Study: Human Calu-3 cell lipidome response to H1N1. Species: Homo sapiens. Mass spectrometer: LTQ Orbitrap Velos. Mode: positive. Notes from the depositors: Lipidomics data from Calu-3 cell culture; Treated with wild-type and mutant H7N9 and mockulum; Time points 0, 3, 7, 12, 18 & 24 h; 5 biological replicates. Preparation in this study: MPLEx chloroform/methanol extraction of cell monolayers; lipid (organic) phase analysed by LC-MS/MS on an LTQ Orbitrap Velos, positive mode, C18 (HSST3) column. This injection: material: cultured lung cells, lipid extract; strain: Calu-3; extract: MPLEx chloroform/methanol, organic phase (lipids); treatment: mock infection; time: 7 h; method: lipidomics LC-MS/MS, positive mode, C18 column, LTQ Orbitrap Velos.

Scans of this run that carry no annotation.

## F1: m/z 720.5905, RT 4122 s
703.7670 62
702.7513 593
701.8175 31
594.5273 23
340.2931 70
339.3780 81
184.9327 26
184.0219 999

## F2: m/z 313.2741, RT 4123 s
295.2533 28
285.3094 30
257.2216 999
253.0949 57
239.2359 805
221.1982 114
213.1644 28
165.0253 42
151.1690 129
149.1879 22
137.1552 127
125.0326 45
123.1422 123
121.0682 23
111.1361 47
109.1135 122
95.1118 113
85.1175 51
81.0823 80
71.0844 38

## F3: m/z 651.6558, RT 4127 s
651.6534 999
569.8232 38
330.7221 36
315.2437 52
298.0548 44
297.2802 68
240.2401 87
239.2365 74
127.1470 40
123.1169 75
113.1327 48
112.1223 38
111.1163 54
109.1011 139
100.1201 38
99.1165 58
98.1047 55
97.1013 94
96.0892 52
95.0858 143

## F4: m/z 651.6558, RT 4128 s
646.2090 95
641.1065 70
634.9482 109
633.4085 999
581.5875 77
563.4254 150
548.6108 110
513.7856 89
481.5476 84
459.2065 80
413.1303 128
409.1253 65
395.4129 307
394.3964 316
387.4678 164
339.3724 132
337.3786 104
332.2566 76
298.2690 158
297.3080 139
293.1883 128
282.3215 75
281.2806 87
254.1640 196
241.2540 202
239.2381 372
227.2556 159
222.2781 106
221.2309 115
212.2453 185
198.2166 66
197.2025 308
184.1756 82
170.2227 123
157.1158 92
155.1865 86

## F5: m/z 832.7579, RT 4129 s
815.7114 39
814.5013 165
774.5437 24
773.6041 89
765.6561 39
754.8760 23
706.6537 136
691.9038 70
682.5967 45
651.6638 31
649.7564 25
601.5860 43
573.6509 65
568.5653 32
561.4103 22
549.5756 33
548.8821 34
547.6886 37
535.8652 27
533.5400 62
381.3834 28
267.0392 30
186.1798 21
185.0688 154
183.9794 999
175.1100 31

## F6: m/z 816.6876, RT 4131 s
808.8562 172
801.7999 506
801.1072 113
799.8834 342
794.1567 66
771.8821 123
758.5822 210
757.7196 107
742.4050 86
728.8915 75
719.4252 93
718.4913 80
709.8367 91
705.7261 75
693.7544 587
676.7229 64
671.7399 251
633.5341 91
619.3127 108
605.3566 146
577.6632 271
575.5637 147
565.4933 155
563.4021 133
561.6063 463
560.5900 66
551.3391 182
549.4747 131
539.3040 67
479.4887 193
466.3640 61
463.2026 67
364.3450 129
203.1667 74
185.0398 106
184.0001 999

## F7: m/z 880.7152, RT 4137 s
837.7578 37
821.7104 485
820.6940 209
739.8207 31
697.7532 47
594.5547 30
183.9695 999

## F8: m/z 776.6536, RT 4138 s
759.1260 84
733.5474 28
720.5287 22
652.8447 21
632.5109 31
591.7296 36
547.5899 44
507.5640 29
412.3372 22
184.1093 999

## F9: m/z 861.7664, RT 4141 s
809.2506 46
649.8331 52
643.4080 53
630.8278 50
568.4630 52
568.3466 57
489.0880 49
436.9260 41
406.4071 47
374.3836 60
297.9762 45
278.2013 49
257.0431 47
223.9929 61
186.0782 65
185.0769 239
184.0730 999

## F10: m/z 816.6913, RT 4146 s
800.6045 999
798.9694 41
770.8002 75
757.7411 26
686.8912 35
682.7052 30
570.9556 66
565.2874 106
563.2870 32
560.5474 69
559.6031 32
546.8132 24
532.7971 106
531.5491 106
524.9558 203
503.7323 47
495.2651 44
436.6869 74
432.3721 58
394.3758 49
362.3727 64
253.8804 56
184.0310 203

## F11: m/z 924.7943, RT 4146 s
908.5166 26
907.8302 999
906.8685 121
905.8994 27
889.8730 75
866.8895 36
865.7567 156
864.5778 88
797.9569 23
684.7914 23
669.5558 46
652.7249 49
651.6914 81
644.6957 24
628.6735 24
627.6972 129
626.6929 86
625.5857 168
624.5948 89
623.6444 47
619.6160 65
604.3873 49
603.6525 169
602.5763 224
601.6028 95
600.5137 27
579.3795 30
577.5864 96
576.6299 111
575.4335 37
546.4752 42
521.4804 35
493.4881 25
492.5011 54
464.5363 29
287.2633 24

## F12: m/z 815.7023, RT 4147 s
803.1742 86
799.7212 999
797.9718 407
795.2596 58
784.7852 73
784.1246 167
779.8652 178
772.0132 323
717.8518 86
714.5118 34
711.7911 119
691.7075 97
686.1058 143
673.7041 89
639.7021 79
621.2573 40
615.8971 50
605.4853 143
601.1598 130
589.0269 125
588.0263 199
581.2228 126
573.5214 162
569.8486 41
559.3285 302
551.3835 89
547.6142 178
531.7070 854
530.6534 560
503.5675 425
502.5966 391
351.3110 78
321.2746 81
280.9478 150
265.0582 30

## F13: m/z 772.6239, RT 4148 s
761.0403 47
756.5361 31
754.8217 111
750.5850 41
745.6206 43
728.5464 36
715.6323 39
713.6117 258
589.3444 27
574.2744 36
569.2766 24
566.3994 21
534.6169 20
516.3376 28
490.2436 83
488.1832 49
348.2820 31
184.8763 46
183.9751 999

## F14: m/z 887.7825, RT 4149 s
404.2240 20
185.0762 55
184.0731 999

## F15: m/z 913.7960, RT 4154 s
913.7878 363
185.0766 127
184.0729 999
109.1010 20
95.0858 56

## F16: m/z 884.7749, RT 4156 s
881.7961 138
868.9365 172
867.7986 369
866.9326 999
857.2881 125
841.6996 189
839.2506 123
825.9810 275
800.0807 129
778.4355 130
772.7778 317
765.9172 146
704.8113 236
701.8536 198
656.6176 206
642.6355 269
631.3767 114
630.5730 764
628.6054 371
623.6880 119
620.6898 388
617.4502 121
614.7587 135
604.6739 238
602.6680 130
601.5995 856
600.5991 298
599.7915 123
592.3687 118
585.6455 147
575.5820 468
545.2042 343
528.5812 127
527.5616 165
186.9565 226
184.0884 188

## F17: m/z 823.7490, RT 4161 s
809.1340 114
806.7307 451
805.9559 999
782.9514 61
765.5762 738
764.6379 692
763.3739 85
762.3606 123
753.9581 95
751.7980 68
749.9692 137
727.6104 89
725.5942 778
704.0074 80
659.3576 132
652.6964 99
640.5125 208
629.6960 108
626.2778 101
589.7117 78
579.7035 79
577.6086 136
550.5220 62
549.5197 168
541.5438 109
540.5516 263
529.5426 154
525.5286 71
507.4910 82
503.3650 65
485.3031 111
465.3339 98
445.7477 59
437.4388 116
399.4602 81
184.0282 178

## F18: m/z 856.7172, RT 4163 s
838.8616 167
744.7076 20
602.5925 52
601.5001 29
600.4935 268
599.5353 85
592.6083 34
574.5383 48
573.6123 30
184.0125 999

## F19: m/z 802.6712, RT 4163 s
787.8773 101
785.7700 164
784.9675 626
766.2180 106
764.8307 55
743.7976 49
741.8827 108
714.8057 47
695.8230 101
643.9706 59
560.5206 75
554.2169 58
551.5105 190
550.4380 113
548.5389 112
509.6167 79
504.4769 34
184.0943 999

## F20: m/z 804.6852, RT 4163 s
787.4789 314
786.7650 91
785.7255 86
784.4666 345
774.5394 175
768.3494 291
744.9236 142
742.6527 78
730.6792 66
724.4045 112
709.8091 119
622.5282 206
621.2010 101
548.5004 213
478.4913 349
372.0588 25
184.0615 999

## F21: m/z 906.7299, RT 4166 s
888.6001 232
848.6222 55
847.9071 114
846.9117 86
779.7970 46
723.7242 46
650.7122 96
627.5478 110
626.5841 133
625.5692 809
624.6257 999
623.5430 875
622.5267 420
621.5861 220
600.6201 43
599.5112 42
598.6518 84
597.6188 44
592.5178 91
590.8512 42
311.3702 46
183.9845 440

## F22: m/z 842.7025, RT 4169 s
832.3114 64
825.1288 999
818.7385 93
810.6605 156
809.8926 82
806.5732 160
800.8038 207
769.7957 237
757.6298 161
745.8972 111
719.7224 949
718.8781 637
717.7098 76
710.4774 87
701.9236 107
697.8667 285
670.7074 83
639.8043 219
630.7981 133
602.6068 131
600.7169 277
588.9383 225
586.6285 94
585.5873 133
574.3059 88
561.4985 108
558.5126 208
538.5560 121
518.5468 79
507.2167 68
482.6876 142
392.2198 189
343.3821 86
294.1279 97
287.1886 94
184.1369 773

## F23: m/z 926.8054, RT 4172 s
910.5251 21
909.8046 999
891.8439 62
867.6892 78
750.8079 27
671.5336 118
649.6745 20
645.6138 149
629.5936 106
628.5706 91
627.6018 104
626.5734 98
625.5607 26
603.6282 55
602.6154 41
601.5360 67
600.6215 47
599.5573 161
581.6295 25
580.6725 40
579.6044 82
577.6544 28
548.5729 21
467.3917 31
351.2072 27

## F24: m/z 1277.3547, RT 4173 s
1261.0741 580
1260.0221 999
1250.9285 203
1248.7466 188
1246.2488 119
1245.4432 95
1243.5415 124
1236.7131 120
1233.3068 201
1232.3536 168
1222.1270 217
1218.3148 147
1206.5244 89
1200.9912 129
1191.2638 175
1162.1344 126
1132.1024 85
1070.9463 84
1050.3798 105
976.7338 236
961.8796 97
909.7205 84
892.4518 86
876.4739 166
846.8146 96
825.4642 88
687.7672 87
674.7698 213
503.4399 94
430.1340 111
429.2154 228
356.1590 344
355.0145 365
343.1054 96
301.0543 131
281.0924 115

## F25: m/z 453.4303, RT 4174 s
436.2727 71
435.5196 534
423.4839 50
419.4720 47
418.4637 73
411.2911 201
408.4621 66
393.3565 68
354.9716 95
345.3534 90
327.1263 86
309.0128 96
297.1406 142
291.2061 51
282.1853 53
281.2726 999
263.2586 417
257.2191 125
253.3047 213
225.2421 898
215.2501 53
213.1615 274
207.1292 62
197.2428 445
183.1194 206
179.1510 271
169.1620 616
165.1672 84
155.0436 422
151.0909 166
141.1332 442
137.0936 136
127.1604 339
122.9932 152
113.0660 515
85.0661 152

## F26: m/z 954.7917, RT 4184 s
937.0565 70
936.1349 152
895.7161 183
894.7310 47
698.5865 54
675.7059 50
674.6443 81
673.4539 227
672.5744 680
671.5872 999
670.6481 121
669.6063 180
650.6312 78
649.7113 201
647.6046 128
645.6779 58
626.5854 501
625.4956 922
623.5458 104
603.7991 60
574.5903 305
492.3512 61
464.5208 57
351.2074 100

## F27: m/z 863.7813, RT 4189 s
851.5166 241
845.8348 999
836.2272 309
805.7163 176
772.7253 159
771.9070 138
768.5371 146
681.4487 223
651.7957 163
621.6372 203
611.6178 161
591.6824 247
581.6864 325
577.6968 354
569.6448 242
565.5747 217
551.5599 803
545.6418 384
543.4775 361
535.5072 464
533.7142 340
525.6075 333
507.4487 369
503.5651 151
497.6974 165
493.5389 218
489.4555 236
481.4033 311
395.2562 285
367.2598 181
355.4188 152
341.3034 225
339.2712 643
297.2675 143
280.9861 174
189.0451 372

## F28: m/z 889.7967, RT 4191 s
823.8002 106
785.8698 149
768.9982 121
767.8678 123
634.5522 162
609.4856 172
593.5358 117
589.5120 164
580.3401 130
580.1295 123
475.9250 99
458.8463 96
373.6920 115
365.7846 138
322.3565 106
312.0109 113
269.0760 121
238.0090 117
210.9089 117
184.0727 999
104.0606 106
95.0857 190

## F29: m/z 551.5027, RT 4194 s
496.5148 21
495.2498 261
295.1971 44
267.3287 63
266.2642 70
265.2353 59
240.2746 24
239.1788 999
238.1752 34
221.1336 72
212.2231 21
211.1375 67
165.0093 47
151.0637 47
139.1681 26
137.0187 87
125.0598 38
123.0922 74

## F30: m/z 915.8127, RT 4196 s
897.9014 282
887.9435 123
885.2007 246
855.6313 225
789.6301 129
733.7365 202
679.7298 92
660.7181 189
659.7350 321
634.7171 487
633.5891 999
611.5863 102
587.6063 116
519.4761 127
